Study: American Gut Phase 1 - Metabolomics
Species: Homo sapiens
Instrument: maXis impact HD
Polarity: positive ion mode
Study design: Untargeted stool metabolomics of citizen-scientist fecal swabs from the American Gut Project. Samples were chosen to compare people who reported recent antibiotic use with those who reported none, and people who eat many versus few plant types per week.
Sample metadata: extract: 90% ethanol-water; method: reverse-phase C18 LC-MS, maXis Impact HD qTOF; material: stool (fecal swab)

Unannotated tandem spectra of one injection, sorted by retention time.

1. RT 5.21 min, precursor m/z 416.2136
119.083, 100; 120.086, 16;
135.078, 15; 117.071, 4;
129.053, 4; 81.031, 4;
161.128, 4; 147.062, 3;
281.174, 3; 133.097, 3

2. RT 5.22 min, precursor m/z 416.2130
119.083, 100; 135.077, 14;
120.087, 5; 221.151, 4;
133.061, 4; 391.147, 3

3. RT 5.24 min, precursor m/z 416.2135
119.083, 100; 120.088, 17;
135.081, 15; 416.219, 9;
341.192, 8; 387.151, 6;
129.049, 5; 295.125, 5;
300.286, 4; 221.146, 4;
357.142, 4; 369.183, 4;
117.067, 4; 147.065, 4

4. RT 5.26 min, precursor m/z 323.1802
323.183, 100; 263.167, 19;
305.134, 9; 308.173, 8;
131.079, 8; 136.071, 8;
263.139, 7; 261.141, 5;
313.266, 5; 321.204, 5

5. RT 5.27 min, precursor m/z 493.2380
434.220, 100; 175.144, 76;
373.188, 62; 446.166, 61;
217.205, 52; 176.151, 51;
429.155, 51; 313.177, 49;
415.233, 49; 159.114, 45;
217.031, 45; 433.213, 43;
227.198, 41; 343.121, 41

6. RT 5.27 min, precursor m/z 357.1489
357.145, 100; 332.190, 17;
314.181, 16; 355.263, 12;
267.107, 11; 308.259, 10;
278.141, 10; 111.042, 8;
302.190, 8; 185.023, 8;
349.376, 7; 239.199, 7;
180.110, 7; 315.195, 6

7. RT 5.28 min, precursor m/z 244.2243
202.215, 100; 244.224, 63;
203.217, 29; 123.114, 18;
242.286, 10; 227.081, 9;
141.085, 8; 187.141, 8;
226.207, 6; 185.212, 5;
127.073, 5

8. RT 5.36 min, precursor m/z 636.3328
579.281, 100; 199.148, 97;
557.299, 95; 559.273, 79;
633.376, 73; 317.211, 52;
129.067, 50; 145.097, 49;
143.086, 47; 519.258, 44;
133.097, 43; 117.068, 42;
558.289, 38; 239.182, 37

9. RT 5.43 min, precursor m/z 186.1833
186.182, 100; 85.097, 4;
81.070, 4; 161.964, 4;
167.142, 3; 154.074, 3;
143.958, 3; 179.988, 2

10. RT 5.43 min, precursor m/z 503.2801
503.283, 100; 247.170, 8;
427.228, 8; 500.302, 6;
501.235, 6; 440.154, 5;
324.234, 5; 458.169, 5;
463.161, 5; 245.216, 4;
260.206, 4; 331.226, 4;
370.191, 4; 100.083, 4

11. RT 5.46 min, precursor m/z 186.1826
186.186, 100; 145.924, 13;
118.940, 8; 143.960, 6;
163.110, 4

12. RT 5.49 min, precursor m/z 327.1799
327.184, 100; 189.162, 14;
91.052, 13; 147.116, 12;
149.137, 11; 145.105, 9;
158.120, 9; 310.079, 9;
137.128, 7; 173.064, 7;
287.216, 7; 277.088, 6;
107.062, 5; 252.000, 5

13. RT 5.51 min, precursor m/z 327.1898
91.051, 100; 185.026, 90;
121.099, 58; 131.081, 43;
325.187, 43; 324.983, 39;
127.109, 34; 149.134, 34;
97.098, 32; 105.054, 32;
95.084, 31; 189.169, 31;
81.012, 30; 223.074, 30

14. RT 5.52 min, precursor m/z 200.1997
200.198, 100; 171.009, 7;
88.057, 5; 180.960, 5;
155.972, 4

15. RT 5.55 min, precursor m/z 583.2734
583.276, 100; 581.294, 87;
523.254, 22; 521.278, 13;
461.254, 12; 171.138, 12;
463.224, 7; 403.208, 7;
522.281, 7; 341.204, 5;
87.041, 5; 177.118, 5;
105.069, 5; 580.287, 5

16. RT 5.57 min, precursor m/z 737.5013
737.506, 100; 733.466, 8;
297.183, 6; 385.185, 5;
735.322, 5; 298.187, 5;
129.065, 5; 734.352, 5;
237.160, 5; 371.159, 5;
735.381, 5; 418.227, 5;
733.936, 5; 680.319, 4

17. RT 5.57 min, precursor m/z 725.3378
725.342, 100; 665.319, 42;
723.427, 21; 605.283, 17;
667.309, 17; 666.309, 16;
545.277, 13; 131.082, 12;
144.080, 11; 121.099, 11;
365.208, 11; 339.251, 10;
371.163, 10; 95.049, 10

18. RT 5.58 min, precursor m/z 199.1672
199.167, 100; 155.138, 7;
163.079, 5; 153.021, 4

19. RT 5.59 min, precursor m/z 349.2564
199.167, 100; 151.146, 33;
95.085, 26; 271.189, 23;
200.170, 12; 211.169, 12;
109.098, 9; 81.069, 5;
152.152, 5; 272.187, 5;
201.171, 4; 97.099, 3

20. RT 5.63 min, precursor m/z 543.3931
199.167, 100; 525.363, 21;
200.171, 13; 543.393, 8;
526.365, 5; 133.084, 4;
89.058, 4

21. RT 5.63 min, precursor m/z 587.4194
199.167, 100; 569.390, 18;
587.420, 14; 200.171, 13;
133.084, 6; 570.393, 6;
89.058, 5

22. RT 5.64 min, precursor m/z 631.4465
199.167, 100; 631.445, 27;
613.416, 19; 200.171, 13;
133.084, 6; 614.418, 6;
89.058, 5

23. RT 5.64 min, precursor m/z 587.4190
199.167, 100; 569.390, 18;
587.419, 14; 200.171, 11;
570.393, 5; 133.084, 5;
89.058, 4

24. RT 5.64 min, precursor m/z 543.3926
199.167, 100; 525.362, 19;
200.171, 13; 543.394, 8;
526.366, 5; 89.058, 4;
133.084, 4

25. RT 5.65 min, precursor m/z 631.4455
199.167, 100; 631.447, 16;
613.417, 12; 200.171, 12;
89.058, 6; 133.084, 6;
614.419, 4

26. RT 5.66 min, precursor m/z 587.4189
199.167, 100; 569.390, 17;
587.419, 15; 200.171, 13;
570.391, 5; 133.084, 5;
89.058, 4

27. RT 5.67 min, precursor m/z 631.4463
199.168, 100; 631.446, 17;
613.416, 13; 200.171, 12;
89.058, 5; 133.084, 5;
614.414, 5

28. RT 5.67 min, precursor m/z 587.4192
199.168, 100; 569.391, 13;
200.170, 13; 587.418, 11;
133.084, 5; 89.058, 4;
570.393, 4

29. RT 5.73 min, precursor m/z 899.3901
899.396, 100; 897.413, 28;
837.391, 14; 839.382, 11;
779.351, 11; 539.273, 8;
173.127, 8; 895.411, 8;
397.234, 8; 777.375, 8;
720.333, 7; 183.116, 7;
895.490, 7; 134.088, 6

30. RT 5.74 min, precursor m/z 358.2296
177.161, 100; 95.084, 27;
121.098, 25; 178.165, 21;
237.182, 17; 297.205, 17;
93.065, 17; 135.114, 14;
79.052, 14; 107.083, 8;
81.068, 8; 99.080, 8;
358.233, 8; 323.243, 7

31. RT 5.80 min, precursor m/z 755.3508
755.353, 100; 753.363, 66;
695.330, 34; 693.358, 23;
197.129, 18; 633.336, 17;
573.304, 15; 635.296, 14;
753.504, 14; 576.296, 11;
634.320, 10; 145.093, 9;
663.440, 9; 89.057, 8

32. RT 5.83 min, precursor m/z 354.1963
354.198, 100; 151.145, 58;
293.172, 50; 133.085, 44;
177.163, 39; 271.194, 32;
336.284, 28; 96.086, 25;
217.193, 24; 314.295, 24;
196.997, 21; 271.255, 16;
235.217, 15; 313.298, 15

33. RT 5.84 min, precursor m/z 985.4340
985.434, 100; 983.452, 55;
925.409, 23; 363.229, 18;
745.354, 16; 981.497, 15;
926.421, 15; 303.216, 15;
483.281, 12; 685.325, 12;
662.470, 12; 89.050, 11;
923.433, 11; 385.174, 11

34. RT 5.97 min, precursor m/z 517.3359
517.338, 100; 203.175, 29;
515.338, 25; 258.245, 22;
454.167, 19; 381.259, 19;
275.196, 17; 441.290, 17;
109.099, 17; 133.099, 16;
431.169, 16; 161.130, 15;
243.206, 14; 81.070, 14

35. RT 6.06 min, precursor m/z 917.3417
577.133, 100; 578.141, 56;
385.095, 17; 497.289, 7;
915.535, 7; 913.463, 6;
193.045, 6; 133.098, 6;
149.020, 6; 914.446, 6;
579.136, 5; 181.097, 5;
437.276, 5; 857.427, 5

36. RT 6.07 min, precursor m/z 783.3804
783.387, 100; 781.399, 52;
723.367, 30; 721.375, 24;
601.333, 18; 145.098, 15;
779.386, 14; 603.317, 14;
780.385, 13; 133.082, 12;
724.364, 11; 780.444, 10;
171.134, 10; 781.496, 9

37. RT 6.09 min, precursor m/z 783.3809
783.383, 100; 781.401, 72;
721.379, 25; 133.085, 17;
723.348, 16; 722.370, 15;
724.359, 11; 663.325, 9;
661.351, 9; 781.177, 9;
779.382, 9; 175.092, 9;
144.078, 8; 543.297, 8

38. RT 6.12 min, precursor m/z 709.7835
133.083, 100; 89.058, 51;
177.111, 43; 709.784, 42;
291.226, 30; 85.100, 24;
247.203, 24; 121.064, 22;
707.803, 21; 704.106, 19;
703.782, 17; 243.150, 16;
166.088, 16; 708.126, 16

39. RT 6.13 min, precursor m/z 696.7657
696.763, 100; 695.113, 91;
637.321, 69; 133.084, 67;
89.057, 66; 694.778, 64;
577.298, 42; 177.109, 37;
221.137, 28; 693.450, 27;
517.277, 24; 687.776, 21;
638.320, 21; 255.208, 18

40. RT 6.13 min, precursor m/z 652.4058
133.084, 100; 89.058, 88;
652.397, 79; 291.231, 66;
650.751, 54; 177.112, 54;
144.074, 38; 166.089, 36;
221.137, 35; 247.203, 31;
85.099, 28; 124.079, 26;
603.025, 22; 243.150, 22

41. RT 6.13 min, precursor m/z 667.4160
89.057, 100; 667.414, 88;
133.084, 84; 665.425, 77;
665.762, 69; 177.110, 54;
221.136, 45; 87.042, 34;
247.203, 31; 144.076, 29;
291.234, 27; 121.063, 26;
407.198, 25; 660.078, 24

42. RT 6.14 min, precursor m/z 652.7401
133.083, 100; 89.057, 96;
650.746, 75; 177.110, 66;
652.732, 55; 651.082, 54;
247.202, 42; 291.230, 26;
645.401, 23; 87.041, 22;
645.738, 20; 85.098, 18;
165.088, 18; 254.141, 18

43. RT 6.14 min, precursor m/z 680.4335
133.083, 100; 680.432, 81;
89.058, 77; 177.110, 57;
678.787, 39; 291.229, 29;
674.765, 28; 166.091, 27;
407.203, 25; 247.204, 25;
265.161, 25; 127.146, 23;
674.425, 22; 451.229, 22

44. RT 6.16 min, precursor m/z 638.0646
133.084, 100; 638.061, 94;
89.058, 89; 636.408, 76;
177.110, 72; 636.073, 69;
291.232, 37; 221.138, 36;
85.099, 26; 247.204, 25;
210.114, 25; 631.066, 24;
630.732, 23; 630.394, 21

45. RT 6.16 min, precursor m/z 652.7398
652.731, 100; 133.084, 99;
89.058, 90; 651.083, 61;
177.110, 53; 650.750, 47;
221.135, 34; 645.406, 33;
291.228, 27; 247.203, 27;
121.063, 22; 232.129, 20;
407.203, 19; 155.097, 18

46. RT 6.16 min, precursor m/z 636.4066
133.084, 100; 89.058, 100;
177.111, 68; 636.407, 60;
247.205, 36; 291.231, 34;
221.136, 25; 87.043, 25;
630.395, 23; 451.227, 22;
407.203, 22; 121.062, 21;
634.422, 21; 124.078, 20

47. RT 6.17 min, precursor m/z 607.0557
89.058, 100; 133.084, 85;
177.110, 48; 607.055, 29;
221.135, 28; 291.230, 26;
85.100, 24; 247.204, 20;
124.080, 19; 601.046, 18;
121.063, 18; 87.041, 17;
232.128, 17; 144.075, 14

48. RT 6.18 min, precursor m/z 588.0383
133.084, 100; 89.058, 97;
177.110, 67; 221.137, 33;
85.100, 28; 124.079, 25;
291.230, 25; 146.092, 23;
155.096, 23; 165.088, 21;
199.123, 21; 87.042, 20;
247.203, 20; 80.053, 20

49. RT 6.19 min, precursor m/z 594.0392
133.084, 100; 89.058, 73;
177.110, 61; 594.032, 41;
221.139, 35; 592.043, 31;
121.063, 30; 85.099, 29;
291.231, 26; 247.203, 26;
592.376, 24; 188.101, 23;
127.146, 21; 87.041, 20

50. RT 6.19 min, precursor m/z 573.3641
133.084, 100; 89.058, 74;
177.110, 65; 221.137, 29;
121.062, 23; 85.099, 22;
291.232, 22; 165.089, 20;
124.079, 19; 155.097, 18;
199.122, 18; 87.042, 17;
102.066, 17; 265.164, 16

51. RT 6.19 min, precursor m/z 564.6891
133.084, 100; 89.057, 77;
177.110, 65; 85.100, 41;
121.063, 24; 221.137, 21;
124.079, 20; 102.066, 20;
227.200, 20; 291.229, 19;
247.203, 19; 127.145, 19;
199.124, 18; 155.097, 16

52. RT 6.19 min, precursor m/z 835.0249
835.026, 100; 832.549, 75;
833.052, 64; 227.199, 57;
133.084, 39; 89.058, 31;
177.111, 22; 247.205, 18;
291.230, 18; 221.137, 9;
228.203, 9; 131.069, 9;
87.042, 8; 824.534, 7

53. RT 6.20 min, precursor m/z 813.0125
813.014, 100; 227.199, 86;
811.035, 68; 810.540, 67;
133.084, 50; 89.058, 42;
177.111, 29; 247.203, 21;
291.231, 20; 265.165, 12;
87.042, 12; 292.234, 10;
221.137, 9; 165.088, 8

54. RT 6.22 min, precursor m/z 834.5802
834.580, 100; 227.199, 97;
228.202, 13; 133.084, 11;
832.549, 10; 89.058, 9;
833.049, 9; 177.110, 6;
817.555, 6; 818.554, 4

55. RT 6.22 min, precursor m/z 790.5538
227.199, 100; 790.553, 62;
228.203, 17; 133.084, 12;
788.521, 10; 89.058, 10;
789.024, 8; 773.530, 5;
177.110, 5

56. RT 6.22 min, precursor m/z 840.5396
840.539, 100; 837.503, 11;
838.007, 10; 227.197, 6;
838.503, 5; 133.084, 4;
228.201, 4; 836.584, 3;
89.058, 2; 177.109, 2;
639.355, 2; 837.589, 2;
839.019, 1

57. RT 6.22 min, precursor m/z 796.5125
796.513, 100; 793.479, 11;
793.978, 9; 794.480, 5;
227.199, 4; 792.560, 4;
133.084, 4; 89.057, 3;
228.202, 3; 595.332, 2;
793.565, 2; 177.111, 2;
221.136, 2; 229.210, 2

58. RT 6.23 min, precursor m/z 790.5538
227.199, 100; 790.554, 63;
228.202, 15; 133.084, 11;
89.058, 9; 773.528, 4;
177.110, 4; 788.520, 3;
789.022, 3

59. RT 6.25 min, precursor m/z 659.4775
227.199, 100; 659.478, 20;
228.202, 14; 641.448, 11;
133.084, 6; 89.058, 5;
642.451, 5; 177.111, 3

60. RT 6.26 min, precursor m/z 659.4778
227.199, 100; 659.478, 26;
641.448, 16; 228.202, 14;
133.084, 7; 89.058, 6;
642.450, 6; 177.110, 3

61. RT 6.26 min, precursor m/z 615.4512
227.199, 100; 615.451, 16;
228.202, 16; 597.421, 14;
133.084, 5; 598.424, 5;
89.058, 5

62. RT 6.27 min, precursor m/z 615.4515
227.199, 100; 615.451, 21;
597.422, 19; 228.202, 16;
598.426, 6; 133.084, 6;
89.058, 5; 177.110, 3

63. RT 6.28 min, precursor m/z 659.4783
227.199, 100; 228.202, 16;
659.478, 14; 641.448, 7;
133.084, 6; 89.058, 5

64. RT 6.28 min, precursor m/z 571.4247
227.199, 100; 553.395, 15;
228.202, 15; 571.424, 10;
554.398, 5; 133.084, 4;
89.058, 4

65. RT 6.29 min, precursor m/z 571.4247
227.199, 100; 553.395, 20;
228.202, 15; 571.424, 12;
554.398, 6; 133.084, 5;
89.058, 3

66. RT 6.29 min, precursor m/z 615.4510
227.199, 100; 615.451, 16;
228.202, 15; 597.421, 14;
133.084, 6; 89.058, 5;
598.424, 5

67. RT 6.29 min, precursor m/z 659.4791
227.199, 100; 659.478, 19;
228.202, 15; 641.448, 11;
133.084, 7; 89.058, 6;
642.451, 4

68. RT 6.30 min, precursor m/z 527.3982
227.199, 100; 228.202, 16;
509.368, 15; 510.371, 5;
527.398, 5; 133.084, 4;
89.058, 4

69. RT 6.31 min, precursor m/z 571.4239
227.199, 100; 228.202, 15;
553.395, 15; 571.424, 9;
554.398, 5; 133.084, 5;
89.058, 4

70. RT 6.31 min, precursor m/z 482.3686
227.199, 100; 228.202, 18;
465.341, 14; 482.368, 9;
466.345, 4

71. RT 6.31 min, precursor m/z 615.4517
227.199, 100; 228.202, 16;
615.450, 15; 597.422, 13;
133.084, 6; 89.058, 5;
598.424, 4

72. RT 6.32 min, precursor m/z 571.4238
227.199, 100; 228.202, 15;
553.395, 13; 571.425, 9;
133.084, 5; 554.400, 4;
89.058, 4

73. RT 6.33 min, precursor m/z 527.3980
227.199, 100; 509.367, 16;
228.202, 16; 527.396, 6;
510.372, 6; 133.084, 3

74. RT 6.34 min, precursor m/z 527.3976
227.199, 100; 509.368, 16;
228.202, 15; 527.398, 5;
510.371, 5

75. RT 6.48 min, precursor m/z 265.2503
265.252, 100; 247.241, 44;
111.114, 17; 83.080, 16;
107.085, 15; 137.131, 9;
83.050, 9; 96.085, 8;
164.159, 8; 149.137, 8;
163.141, 8; 207.106, 8;
247.132, 7; 206.189, 7

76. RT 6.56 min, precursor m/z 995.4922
995.484, 100; 936.463, 13;
935.463, 10; 815.432, 10;
553.346, 7; 575.328, 7;
755.385, 7; 695.377, 7;
279.211, 6; 816.409, 6;
875.443, 6; 177.111, 5;
635.360, 5; 991.607, 5

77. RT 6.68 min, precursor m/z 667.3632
667.369, 100; 227.199, 49;
665.386, 23; 607.344, 22;
547.327, 12; 325.272, 12;
228.202, 9; 664.377, 9;
133.082, 8; 608.351, 8;
487.326, 8; 664.419, 7;
307.262, 6; 664.461, 6

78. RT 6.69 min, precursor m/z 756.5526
753.400, 100; 754.408, 55;
756.548, 40; 307.260, 29;
693.377, 24; 325.270, 23;
227.199, 18; 133.081, 17;
633.357, 16; 453.292, 16;
308.265, 15; 573.344, 15;
177.110, 12; 183.137, 10

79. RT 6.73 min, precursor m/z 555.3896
227.199, 100; 553.300, 26;
255.228, 26; 555.384, 20;
228.202, 13; 89.059, 8;
509.362, 6; 133.084, 6;
553.368, 6; 256.233, 5;
537.360, 4; 166.086, 4;
315.267, 3; 544.349, 3

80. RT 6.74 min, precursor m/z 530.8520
255.229, 100; 529.298, 49;
133.085, 19; 256.233, 18;
89.057, 11; 522.347, 8;
231.208, 7; 211.199, 6;
177.113, 4; 528.415, 4;
388.310, 4; 528.802, 4;
520.357, 4; 528.072, 4

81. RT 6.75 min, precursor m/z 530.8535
255.230, 100; 529.301, 44;
256.233, 17; 530.857, 12;
89.059, 11; 522.337, 11;
133.084, 10; 177.111, 8;
210.115, 5; 457.275, 4;
529.240, 4; 211.205, 4

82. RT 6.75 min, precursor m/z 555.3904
227.199, 100; 255.230, 19;
555.390, 17; 228.202, 13;
133.082, 7; 553.307, 5;
509.369, 5; 256.232, 4;
552.870, 4; 544.852, 4;
89.057, 4

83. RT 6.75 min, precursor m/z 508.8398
255.230, 100; 227.199, 54;
256.231, 29; 507.293, 13;
133.084, 10; 228.201, 8;
89.058, 8; 500.329, 8;
506.317, 7; 447.271, 7;
109.099, 5; 500.827, 5;
177.108, 5; 221.135, 5

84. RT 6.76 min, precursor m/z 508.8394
255.229, 100; 227.199, 91;
256.234, 20; 228.205, 13;
508.844, 10; 133.083, 9;
89.059, 8; 507.297, 7;
211.200, 6; 500.322, 5;
177.113, 4; 465.342, 4;
232.127, 3; 500.826, 3

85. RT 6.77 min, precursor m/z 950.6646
255.230, 100; 950.662, 61;
256.234, 14; 133.084, 12;
89.057, 4; 177.110, 4

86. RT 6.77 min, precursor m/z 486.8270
255.229, 100; 256.233, 18;
485.270, 12; 89.059, 11;
133.084, 10; 413.284, 6;
109.098, 5; 177.109, 4;
413.250, 4; 95.083, 4;
333.187, 4; 211.209, 3;
233.224, 3; 232.129, 3

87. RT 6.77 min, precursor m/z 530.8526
255.229, 100; 529.298, 38;
530.854, 11; 256.233, 10;
89.056, 8; 457.284, 8;
177.110, 7; 87.043, 7;
133.083, 6; 293.198, 5;
355.237, 5; 522.337, 5;
210.110, 4; 257.239, 4

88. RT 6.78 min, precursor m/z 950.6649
255.230, 100; 950.664, 51;
256.236, 16; 133.083, 10;
89.058, 8; 221.135, 4

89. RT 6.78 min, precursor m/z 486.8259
255.230, 100; 256.232, 18;
485.270, 17; 133.083, 11;
89.058, 9; 177.112, 6;
166.090, 6; 211.206, 5;
486.833, 3; 109.097, 3;
191.176, 3; 377.209, 3

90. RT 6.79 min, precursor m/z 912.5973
912.599, 100; 255.230, 11;
909.454, 8; 908.644, 6;
256.233, 5; 910.452, 5;
89.058, 4; 683.389, 3;
909.650, 2; 257.236, 2;
177.110, 2; 850.429, 1;
910.660, 1; 910.588, 1

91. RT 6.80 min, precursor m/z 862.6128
255.230, 100; 862.611, 43;
256.234, 17; 89.058, 8;
133.084, 7; 177.110, 3
